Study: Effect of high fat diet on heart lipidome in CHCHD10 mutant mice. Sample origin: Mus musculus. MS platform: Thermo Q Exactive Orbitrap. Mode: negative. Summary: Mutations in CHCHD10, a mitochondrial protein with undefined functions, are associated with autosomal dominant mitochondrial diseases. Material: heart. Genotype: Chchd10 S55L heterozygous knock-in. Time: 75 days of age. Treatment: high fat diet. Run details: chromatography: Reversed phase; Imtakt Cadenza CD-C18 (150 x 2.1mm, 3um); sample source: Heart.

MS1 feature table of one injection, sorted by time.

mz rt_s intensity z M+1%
700.3394 381 4.5e4 1 56
650.3073 381 4.2e4 - -
674.3416 381 3.7e4 - -
973.6258 382 4.4e4 - -
695.9954 382 3.9e4 - -
520.2656 383 3.6e5 1 19
537.2565 383 1.5e5 1 31
588.2532 383 1.2e5 - -
665.3606 383 9.4e4 1 33
556.3021 383 8.4e4 - -
550.2557 383 6.6e4 - -
582.2365 383 5.2e4 - -
510.2370 383 4.8e4 - -
536.2391 383 4.8e4 - -
650.2237 383 3.7e4 - -
605.2444 384 6.0e4 - -
656.2409 384 4.8e4 - -
572.2379 384 4.7e4 1 29
687.3062 384 3.7e4 - -
619.3190 385 3.3e5 1 34
295.2277 388 1.9e5 1 19
395.2471 388 5.1e4 - -
960.6051 388 5.0e4 - -
833.3858 388 3.2e4 - -
638.3041 389 2.0e5 1 31
586.2893 389 1.3e5 1 15
584.3575 389 1.0e5 1 43
938.6243 389 8.9e4 1 44
582.3414 389 8.8e4 - -
698.2483 389 8.3e4 - -
653.2505 389 5.7e4 - -
650.9488 389 5.4e4 - -
1081.7166 389 4.9e4 - -
655.2936 389 4.6e4 - -
1146.6234 389 4.2e4 - -
811.5300 389 3.9e4 - -
650.2592 389 3.5e4 - -
703.2739 389 3.4e4 - -
393.2409 389 3.4e4 - -
447.0920 390 3.9e5 1 25
